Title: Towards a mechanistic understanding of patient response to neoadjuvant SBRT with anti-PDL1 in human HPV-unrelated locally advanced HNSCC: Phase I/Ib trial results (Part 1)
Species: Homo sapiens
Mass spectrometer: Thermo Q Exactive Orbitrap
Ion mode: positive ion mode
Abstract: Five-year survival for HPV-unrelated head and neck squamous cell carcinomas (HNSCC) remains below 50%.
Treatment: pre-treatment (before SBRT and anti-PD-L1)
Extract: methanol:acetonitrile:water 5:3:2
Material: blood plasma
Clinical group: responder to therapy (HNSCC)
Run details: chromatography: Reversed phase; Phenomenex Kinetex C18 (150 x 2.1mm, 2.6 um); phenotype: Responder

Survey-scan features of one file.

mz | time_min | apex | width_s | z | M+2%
146.118 | 3.94 | 4.0e4 | 7 | - | -
146.060 | 3.94 | 3.8e4 | 3 | - | -
83.041 | 3.94 | 8.9e4 | 7 | - | -
188.068 | 3.94 | 3.5e4 | 3 | - | -
191.102 | 3.95 | 2.4e5 | 19 | - | -
292.959 | 3.95 | 1.1e5 | 3 | - | -
203.102 | 3.95 | 6.1e4 | 3 | - | -
118.065 | 3.95 | 6.1e4 | 33 | - | -
224.128 | 3.95 | 4.7e4 | 3 | - | -
215.128 | 3.95 | 4.4e4 | 4 | - | -
264.181 | 3.95 | 3.4e4 | 3 | - | -
181.988 | 3.95 | 2.8e5 | 10 | - | -
102.067 | 3.95 | 2.1e5 | 20 | - | -
609.146 | 3.95 | 2.0e5 | 15 | - | -
102.092 | 3.95 | 1.9e5 | 26 | - | -
168.999 | 3.95 | 1.8e5 | 8 | - | -
350.015 | 3.95 | 1.5e5 | 10 | - | -
178.084 | 3.95 | 1.3e5 | 13 | - | -
293.234 | 3.95 | 1.1e5 | 6 | - | -
147.113 | 3.95 | 9.0e4 | 9 | - | -
379.793 | 3.95 | 8.0e4 | 8 | - | -
131.053 | 3.95 | 7.7e4 | 19 | - | -
103.059 | 3.95 | 7.4e4 | 12 | - | -
71.061 | 3.95 | 7.4e4 | 5 | - | -
657.226 | 3.95 | 7.4e4 | 10 | - | -
205.118 | 3.95 | 7.0e4 | 16 | - | -
185.056 | 3.95 | 6.0e4 | 5 | - | -
196.097 | 3.95 | 5.9e4 | 7 | - | -
629.152 | 3.95 | 5.3e4 | 5 | - | -
168.102 | 3.95 | 5.0e4 | 7 | - | -
332.206 | 3.95 | 4.9e4 | 4 | - | -
153.033 | 3.95 | 4.8e4 | 8 | - | -
368.993 | 3.95 | 3.7e4 | 4 | - | -
281.247 | 3.95 | 3.6e4 | 2 | - | -
469.177 | 3.96 | 1.0e5 | 9 | - | -
115.087 | 3.96 | 4.7e4 | 5 | - | -
634.105 | 3.96 | 2.2e5 | 11 | - | -
354.012 | 3.96 | 7.8e4 | 12 | - | -
332.056 | 3.96 | 5.5e4 | 3 | - | -
356.010 | 3.96 | 5.1e4 | 4 | - | -
310.022 | 3.96 | 3.9e4 | 4 | - | -
521.137 | 3.96 | 3.4e4 | 3 | - | -
87.056 | 3.97 | 1.0e5 | 8 | - | -
181.026 | 3.97 | 4.9e4 | 5 | - | -
322.076 | 3.97 | 3.9e4 | 6 | - | -
290.306 | 3.97 | 1.9e5 | 3 | - | -
83.487 | 3.97 | 6.7e4 | 7 | - | -
94.066 | 3.97 | 5.2e4 | 16 | - | -
613.112 | 3.97 | 4.8e4 | 3 | - | -
108.524 | 3.97 | 4.6e4 | 3 | - | -
153.091 | 3.97 | 4.5e4 | 5 | - | -
140.962 | 3.97 | 3.5e4 | 3 | - | -
169.997 | 3.99 | 4.7e4 | 8 | - | -
201.972 | 3.99 | 4.4e4 | 3 | - | -
815.181 | 3.99 | 4.2e4 | 2 | - | -
447.116 | 3.99 | 3.6e4 | 2 | - | -
124.040 | 3.99 | 1.6e5 | 1 | - | -
297.107 | 4.00 | 4.2e4 | 3 | - | -
112.967 | 4.00 | 1.9e5 | 11 | - | -
194.027 | 4.01 | 3.0e5 | 10 | - | -
173.514 | 4.01 | 2.6e5 | 8 | - | -
101.035 | 4.01 | 8.5e4 | 8 | - | -
299.079 | 4.01 | 5.0e4 | 4 | - | -
281.247 | 4.01 | 3.7e4 | 2 | - | -
160.080 | 4.01 | 9.1e4 | 12 | - | -
285.041 | 4.01 | 9.0e4 | 7 | - | -
635.107 | 4.01 | 8.7e4 | 10 | - | -
538.163 | 4.01 | 7.0e4 | 11 | - | -
194.081 | 4.01 | 4.8e4 | 3 | - | -
125.964 | 4.01 | 4.6e4 | 6 | - | -
537.166 | 4.02 | 9.7e4 | 26 | - | -
293.238 | 4.02 | 6.4e4 | 3 | - | -
873.186 | 4.02 | 6.0e4 | 13 | - | -
356.069 | 4.02 | 4.9e4 | 10 | - | -
299.061 | 4.02 | 4.8e4 | 2 | - | -
156.077 | 4.02 | 4.1e4 | 4 | - | -
127.972 | 4.02 | 3.9e4 | 6 | - | -
188.068 | 4.02 | 3.5e4 | 2 | - | -
667.175 | 4.02 | 3.4e4 | 4 | - | -
476.952 | 4.02 | 3.2e4 | 3 | - | -
290.304 | 4.02 | 2.2e5 | 4 | - | -
295.930 | 4.02 | 2.1e5 | 7 | - | -
537.148 | 4.02 | 5.8e4 | 5 | - | -
814.179 | 4.03 | 1.9e5 | 12 | 1 | -
85.067 | 4.03 | 5.5e4 | 4 | - | -
110.522 | 4.03 | 5.1e4 | 4 | - | -
139.112 | 4.03 | 5.0e4 | 9 | - | -
70.013 | 4.03 | 4.9e4 | 4 | - | -
470.988 | 4.03 | 4.3e4 | 10 | - | -
391.284 | 4.03 | 4.3e4 | 7 | - | -
203.102 | 4.03 | 3.9e4 | 7 | - | -
158.037 | 4.03 | 2.7e5 | 16 | - | -
178.550 | 4.03 | 1.3e5 | 10 | - | -
323.980 | 4.03 | 8.8e4 | 9 | - | -
111.522 | 4.03 | 6.0e4 | 4 | - | -
877.277 | 4.03 | 5.7e4 | 20 | - | -
137.987 | 4.03 | 5.1e4 | 4 | - | -
116.082 | 4.03 | 4.9e4 | 9 | - | -
369.025 | 4.03 | 4.8e4 | 3 | - | -
167.107 | 4.03 | 4.3e4 | 4 | - | -
264.089 | 4.03 | 4.2e4 | 8 | - | -
212.091 | 4.03 | 3.9e4 | 3 | - | -
88.040 | 4.04 | 2.5e5 | 11 | - | -
594.157 | 4.04 | 5.3e4 | 7 | - | -
175.533 | 4.04 | 3.4e4 | 6 | - | -
642.109 | 4.04 | 7.4e4 | 10 | - | -
523.092 | 4.04 | 6.8e4 | 20 | - | -
83.041 | 4.04 | 5.9e4 | 10 | - | -
391.109 | 4.04 | 4.9e4 | 4 | - | -
323.020 | 4.04 | 4.6e4 | 3 | - | -
157.061 | 4.04 | 4.1e4 | 6 | - | -
73.399 | 4.04 | 3.9e4 | 4 | - | -
228.232 | 4.04 | 2.9e4 | 3 | - | -
196.523 | 4.05 | 1.2e5 | 8 | - | -
676.046 | 4.05 | 1.1e5 | 16 | - | -
146.045 | 4.05 | 1.1e5 | 18 | - | -
149.071 | 4.05 | 9.3e4 | 25 | - | -
372.071 | 4.05 | 7.2e4 | 13 | - | -
133.086 | 4.05 | 7.1e4 | 5 | - | -
612.182 | 4.05 | 6.3e4 | 2 | - | -
933.195 | 4.05 | 4.6e4 | 15 | - | -
162.076 | 4.05 | 4.5e4 | 5 | - | -
140.082 | 4.05 | 4.3e4 | 15 | - | -
171.138 | 4.05 | 4.1e4 | 3 | - | -
150.091 | 4.05 | 3.3e4 | 2 | - | -
353.010 | 4.06 | 9.8e4 | 11 | - | -
527.183 | 4.06 | 9.4e4 | 5 | - | -
249.108 | 4.06 | 7.7e4 | 14 | - | -
687.016 | 4.06 | 5.9e4 | 4 | - | -
114.074 | 4.06 | 5.8e4 | 10 | - | -
557.174 | 4.06 | 5.2e4 | 12 | - | -
633.005 | 4.06 | 4.5e4 | 4 | - | -
114.063 | 4.06 | 4.3e4 | 8 | - | -
71.061 | 4.06 | 4.3e4 | 2 | - | -
464.083 | 4.06 | 8.9e4 | 5 | - | -
244.014 | 4.06 | 6.8e4 | 8 | - | -
640.105 | 4.07 | 2.8e5 | 10 | - | -
872.185 | 4.07 | 1.9e5 | 11 | - | -
236.090 | 4.07 | 1.7e5 | 17 | - | -
290.300 | 4.07 | 8.9e4 | 2 | - | -
295.936 | 4.07 | 8.4e4 | 2 | - | -
387.035 | 4.07 | 7.0e4 | 13 | - | -
330.033 | 4.07 | 7.0e4 | 9 | - | -
447.116 | 4.07 | 7.0e4 | 4 | - | -
479.047 | 4.07 | 6.9e4 | 5 | - | -
299.257 | 4.07 | 6.9e4 | 26 | - | -
928.193 | 4.07 | 5.9e4 | 10 | - | -
169.122 | 4.07 | 5.7e4 | 3 | - | -
215.128 | 4.07 | 5.3e4 | 5 | - | -
286.008 | 4.07 | 5.2e4 | 3 | - | -
127.075 | 4.07 | 5.2e4 | 11 | - | -
157.536 | 4.07 | 4.6e4 | 5 | - | -
70.041 | 4.07 | 4.5e4 | 14 | - | -
153.091 | 4.07 | 4.3e4 | 4 | - | -
112.087 | 4.08 | 6.0e4 | 4 | - | -
174.112 | 4.08 | 5.7e4 | 10 | - | -
177.009 | 4.08 | 5.0e4 | 8 | - | -
196.028 | 4.08 | 4.2e4 | 3 | - | -
258.030 | 4.08 | 5.1e4 | 7 | - | -
122.097 | 4.08 | 3.4e4 | 2 | - | -
80.025 | 4.08 | 2.7e4 | 2 | - | -
280.162 | 4.09 | 3.2e4 | 1 | - | -
636.104 | 4.09 | 2.7e5 | 12 | - | -
694.019 | 4.09 | 1.3e5 | 8 | - | -
368.993 | 4.09 | 7.9e4 | 7 | - | -
110.522 | 4.09 | 6.8e4 | 2 | - | -
162.065 | 4.09 | 5.6e4 | 8 | - | -
379.990 | 4.09 | 4.8e4 | 8 | - | -
644.105 | 4.09 | 4.5e4 | 5 | - | -
151.075 | 4.09 | 4.3e4 | 4 | - | -
521.137 | 4.09 | 3.8e4 | 2 | - | -
595.155 | 4.09 | 3.2e4 | 3 | - | -
290.308 | 4.10 | 2.2e5 | 4 | - | -
295.927 | 4.10 | 2.0e5 | 4 | - | -
145.097 | 4.10 | 6.8e4 | 24 | - | -
174.514 | 4.10 | 5.3e4 | 4 | - | -
111.520 | 4.10 | 3.5e4 | 5 | - | -
324.002 | 4.11 | 7.9e4 | 11 | - | -
706.042 | 4.11 | 5.4e4 | 7 | - | -
658.223 | 4.11 | 4.8e4 | 9 | - | -
181.026 | 4.11 | 4.4e4 | 5 | - | -
708.037 | 4.11 | 3.1e5 | 8 | 1 | -
383.982 | 4.11 | 3.0e5 | 4 | - | -
660.082 | 4.11 | 2.1e5 | 10 | - | -
350.021 | 4.11 | 1.7e5 | 11 | - | -
656.225 | 4.11 | 1.2e5 | 17 | - | -
643.103 | 4.11 | 1.1e5 | 12 | - | -
303.023 | 4.11 | 1.1e5 | 11 | - | -
248.095 | 4.11 | 1.0e5 | 10 | - | -
952.169 | 4.11 | 9.5e4 | 8 | - | -
300.024 | 4.11 | 8.8e4 | 11 | - | -
637.107 | 4.11 | 7.9e4 | 9 | - | -
481.157 | 4.11 | 6.1e4 | 8 | - | -
383.965 | 4.11 | 5.8e4 | 6 | - | -
689.015 | 4.11 | 5.8e4 | 9 | - | -
184.097 | 4.11 | 5.2e4 | 13 | - | -
155.081 | 4.11 | 5.0e4 | 4 | - | -
181.072 | 4.11 | 4.8e4 | 3 | - | -
149.060 | 4.11 | 4.0e4 | 2 | - | -
82.015 | 4.11 | 4.0e4 | 2 | - | -
154.050 | 4.11 | 3.8e4 | 2 | - | -
538.144 | 4.11 | 3.7e4 | 4 | - | -
174.076 | 4.11 | 3.7e4 | 2 | - | -
81.071 | 4.11 | 3.4e4 | 2 | - | -
79.477 | 4.11 | 3.4e4 | 5 | - | -
143.107 | 4.11 | 3.3e4 | 2 | - | -
281.247 | 4.11 | 3.1e4 | 4 | - | -
88.113 | 4.12 | 3.3e4 | 4 | - | -
674.076 | 4.12 | 2.5e5 | 9 | 1 | 29
363.035 | 4.12 | 1.9e5 | 10 | - | -
292.960 | 4.12 | 1.4e5 | 7 | - | -
293.230 | 4.12 | 1.3e5 | 5 | - | -
110.522 | 4.12 | 9.5e4 | 2 | - | -
142.123 | 4.12 | 9.3e4 | 6 | - | -
299.055 | 4.12 | 7.2e4 | 11 | - | -
103.059 | 4.12 | 7.1e4 | 4 | - | -
84.067 | 4.12 | 5.9e4 | 8 | - | -
114.074 | 4.12 | 5.9e4 | 23 | - | -
264.181 | 4.12 | 5.4e4 | 4 | - | -
194.081 | 4.12 | 3.9e4 | 11 | - | -
144.138 | 4.12 | 3.6e4 | 2 | - | -
157.086 | 4.12 | 3.3e4 | 2 | - | -
190.071 | 4.13 | 1.8e5 | 28 | - | -
190.090 | 4.13 | 1.8e5 | 24 | - | -
83.082 | 4.13 | 4.9e4 | 3 | - | -
158.538 | 4.13 | 4.4e4 | 3 | - | -
155.070 | 4.13 | 4.1e4 | 5 | - | -
166.528 | 4.13 | 3.8e4 | 4 | - | -
521.117 | 4.13 | 3.6e4 | 5 | - | -
488.999 | 4.13 | 6.5e4 | 13 | - | -
168.102 | 4.13 | 5.1e4 | 15 | - | -
102.533 | 4.13 | 4.0e4 | 4 | - | -
354.012 | 4.13 | 3.9e4 | 3 | - | -
153.033 | 4.13 | 2.9e4 | 3 | - | -
258.030 | 4.14 | 5.4e4 | 5 | - | -
174.128 | 4.14 | 3.6e4 | 4 | - | -
215.128 | 4.14 | 5.8e4 | 3 | - | -
152.995 | 4.14 | 4.2e4 | 14 | - | -
208.097 | 4.14 | 3.9e4 | 4 | - | -
126.055 | 4.15 | 3.0e5 | 20 | - | -
202.509 | 4.15 | 3.9e4 | 3 | - | -
116.043 | 4.15 | 3.5e4 | 3 | - | -
100.113 | 4.15 | 4.6e4 | 4 | - | -
264.089 | 4.15 | 4.5e4 | 4 | - | -
203.102 | 4.15 | 4.2e4 | 3 | - | -
536.165 | 4.16 | 2.6e5 | 35 | - | -
307.113 | 4.16 | 9.1e4 | 27 | - | -
159.036 | 4.16 | 5.2e4 | 5 | - | -
624.138 | 4.16 | 4.3e4 | 8 | - | -
317.063 | 4.16 | 3.6e4 | 6 | - | -
114.063 | 4.16 | 3.5e4 | 8 | - | -
150.077 | 4.16 | 3.4e4 | 5 | - | -
80.025 | 4.16 | 2.8e4 | 2 | - | -
110.522 | 4.17 | 7.2e4 | 3 | - | -
132.068 | 4.17 | 5.7e4 | 2 | - | -
124.041 | 4.17 | 3.1e4 | 6 | - | -
443.985 | 4.17 | 2.9e4 | 3 | - | -
585.188 | 4.17 | 2.9e5 | 20 | 1 | -
290.305 | 4.17 | 2.8e5 | 3 | - | -
295.930 | 4.17 | 2.7e5 | 3 | - | -
612.183 | 4.17 | 7.3e4 | 6 | - | -
196.097 | 4.17 | 5.9e4 | 6 | - | -
196.017 | 4.17 | 5.0e4 | 10 | - | -
194.118 | 4.17 | 5.0e4 | 7 | - | -
140.082 | 4.17 | 4.7e4 | 19 | - | -
99.081 | 4.17 | 4.7e4 | 3 | - | -
667.175 | 4.17 | 4.5e4 | 9 | - | -
182.092 | 4.17 | 4.3e4 | 5 | - | -
175.511 | 4.17 | 4.2e4 | 5 | - | -
263.086 | 4.18 | 1.1e5 | 11 | - | -
352.015 | 4.18 | 5.8e4 | 14 | - | -
165.091 | 4.18 | 3.9e4 | 2 | - | -
268.979 | 4.18 | 3.6e4 | 2 | - | -
228.232 | 4.18 | 2.8e4 | 1 | - | -
101.035 | 4.19 | 5.1e4 | 7 | - | -
174.514 | 4.19 | 3.7e4 | 3 | - | -
178.086 | 4.19 | 3.5e4 | 4 | - | -
290.310 | 4.20 | 2.0e5 | 3 | - | -
127.075 | 4.20 | 5.7e4 | 4 | - | -
155.993 | 4.20 | 3.5e4 | 4 | - | -
123.081 | 4.20 | 3.2e4 | 2 | - | -
181.026 | 4.20 | 5.2e4 | 12 | - | -
607.170 | 4.20 | 5.2e4 | 8 | - | -
321.022 | 4.20 | 5.2e4 | 21 | - | -
94.066 | 4.20 | 4.4e4 | 7 | - | -
429.089 | 4.20 | 3.6e4 | 6 | - | -
198.992 | 4.20 | 3.5e4 | 7 | - | -
140.034 | 4.20 | 3.3e4 | 2 | - | -
188.092 | 4.20 | 3.1e4 | 3 | - | -
98.014 | 4.21 | 5.3e4 | 21 | - | -
200.092 | 4.21 | 5.1e4 | 3 | - | -
132.068 | 4.21 | 5.0e4 | 7 | - | -
333.051 | 4.21 | 4.3e4 | 19 | - | -
71.061 | 4.21 | 4.2e4 | 4 | - | -
131.534 | 4.21 | 4.0e4 | 5 | - | -
111.081 | 4.22 | 3.7e4 | 11 | - | -
128.082 | 4.22 | 3.6e4 | 5 | - | -
125.964 | 4.22 | 3.0e4 | 3 | - | -
113.024 | 4.22 | 3.0e4 | 3 | - | -
447.099 | 4.23 | 3.2e4 | 3 | - | -
295.921 | 4.24 | 5.9e4 | 2 | - | -
290.314 | 4.24 | 5.7e4 | 2 | - | -
216.123 | 4.24 | 4.4e4 | 13 | - | -
202.107 | 4.24 | 4.7e4 | 15 | - | -
143.107 | 4.24 | 3.3e4 | 16 | - | -
183.138 | 4.24 | 3.3e4 | 7 | - | -
124.059 | 4.24 | 2.9e4 | 2 | - | -
175.031 | 4.25 | 2.7e5 | 39 | - | -
295.931 | 4.25 | 1.7e5 | 4 | - | -
293.229 | 4.25 | 7.8e4 | 8 | - | -
94.547 | 4.25 | 7.4e4 | 13 | - | -
110.072 | 4.25 | 5.4e4 | 18 | - | -
153.033 | 4.25 | 4.2e4 | 24 | - | -
194.118 | 4.25 | 3.4e4 | 12 | - | -
623.135 | 4.25 | 1.6e5 | 18 | - | -
292.961 | 4.25 | 1.4e5 | 8 | - | -
295.935 | 4.25 | 8.3e4 | 3 | - | -
332.048 | 4.25 | 7.9e4 | 3 | - | -
113.108 | 4.25 | 6.7e4 | 7 | - | -
264.181 | 4.25 | 6.6e4 | 12 | - | -
115.087 | 4.25 | 5.9e4 | 3 | - | -
168.016 | 4.25 | 5.9e4 | 4 | - | -
661.085 | 4.25 | 5.7e4 | 2 | - | -
183.065 | 4.25 | 5.2e4 | 5 | - | -
658.223 | 4.25 | 4.9e4 | 9 | - | -
84.960 | 4.25 | 4.6e4 | 4 | - | -
144.138 | 4.25 | 4.2e4 | 3 | - | -
510.186 | 4.25 | 4.0e4 | 3 | - | -
173.078 | 4.25 | 3.9e4 | 3 | - | -
224.068 | 4.25 | 3.9e4 | 3 | - | -
88.113 | 4.25 | 3.7e4 | 3 | - | -
165.091 | 4.25 | 3.0e4 | 3 | - | -
167.081 | 4.26 | 4.3e4 | 18 | - | -
137.096 | 4.26 | 3.0e4 | 5 | - | -
297.243 | 4.27 | 3.5e4 | 10 | - | -
123.041 | 4.27 | 2.5e5 | 13 | - | -
583.207 | 4.27 | 1.0e5 | 10 | - | -
171.034 | 4.27 | 1.0e5 | 15 | - | -
293.233 | 4.27 | 1.0e5 | 3 | - | -
110.522 | 4.27 | 8.2e4 | 6 | - | -
332.206 | 4.27 | 5.6e4 | 12 | - | -
153.054 | 4.27 | 4.8e4 | 3 | - | -
218.139 | 4.27 | 4.6e4 | 24 | - | -
138.066 | 4.27 | 4.5e4 | 42 | - | -
214.123 | 4.27 | 4.2e4 | 2 | - | -
135.117 | 4.27 | 4.1e4 | 3 | - | -
99.092 | 4.27 | 4.0e4 | 5 | - | -
354.012 | 4.27 | 4.0e4 | 6 | - | -
357.066 | 4.27 | 3.9e4 | 10 | - | -
228.232 | 4.27 | 3.8e4 | 4 | - | -
166.528 | 4.27 | 3.7e4 | 4 | - | -
125.964 | 4.27 | 3.6e4 | 3 | - | -
166.050 | 4.27 | 3.1e4 | 4 | - | -
199.029 | 4.28 | 7.9e4 | 21 | - | -
391.284 | 4.28 | 4.3e4 | 33 | - | -
624.138 | 4.28 | 3.5e4 | 3 | - | -
355.025 | 4.28 | 4.2e4 | 2 | - | -
198.112 | 4.28 | 3.9e4 | 4 | - | -
127.075 | 4.29 | 5.3e4 | 5 | - | -
264.090 | 4.29 | 4.1e4 | 4 | - | -
227.164 | 4.29 | 3.1e4 | 7 | - | -
111.519 | 4.29 | 6.1e4 | 21 | - | -
195.102 | 4.29 | 4.3e4 | 9 | - | -
175.512 | 4.29 | 4.1e4 | 5 | - | -
629.153 | 4.30 | 6.2e4 | 29 | - | -
181.122 | 4.30 | 3.9e4 | 3 | - | -
447.099 | 4.30 | 3.6e4 | 2 | - | -
131.070 | 4.30 | 3.3e4 | 2 | - | -
124.039 | 4.30 | 2.7e5 | 10 | - | -
69.034 | 4.31 | 3.2e4 | 3 | - | -
612.161 | 4.31 | 2.6e4 | 4 | - | -
149.988 | 4.32 | 4.0e4 | 4 | - | -
81.045 | 4.32 | 2.9e4 | 2 | - | -
145.041 | 4.32 | 3.6e4 | 2 | - | -
290.307 | 4.33 | 2.2e5 | 2 | - | -
295.927 | 4.33 | 2.2e5 | 3 | - | -
128.107 | 4.33 | 1.7e5 | 3 | - | -
257.074 | 4.33 | 1.6e5 | 8 | - | -
100.113 | 4.33 | 7.6e4 | 10 | - | -
130.077 | 4.33 | 6.2e4 | 15 | - | -
200.128 | 4.33 | 5.9e4 | 21 | - | -
156.042 | 4.33 | 5.7e4 | 7 | - | -
109.076 | 4.33 | 5.4e4 | 20 | - | -
168.102 | 4.33 | 4.9e4 | 8 | - | -
156.077 | 4.33 | 4.2e4 | 7 | - | -
216.123 | 4.33 | 3.8e4 | 4 | - | -
200.092 | 4.33 | 3.8e4 | 10 | - | -
186.112 | 4.33 | 3.3e4 | 2 | - | -
109.029 | 4.33 | 3.1e4 | 6 | - | -
110.009 | 4.33 | 2.9e4 | 3 | - | -
85.085 | 4.33 | 2.6e4 | 3 | - | -
140.070 | 4.33 | 1.0e5 | 21 | - | -
182.092 | 4.33 | 4.5e4 | 11 | - | -
369.351 | 4.33 | 4.0e4 | 10 | - | -
146.117 | 4.34 | 1.0e5 | 3 | - | -
129.074 | 4.34 | 4.3e4 | 8 | - | -
203.102 | 4.34 | 4.0e4 | 31 | - | -
141.051 | 4.34 | 3.9e4 | 20 | - | -
112.067 | 4.34 | 3.5e4 | 8 | - | -
190.107 | 4.34 | 3.3e4 | 3 | - | -
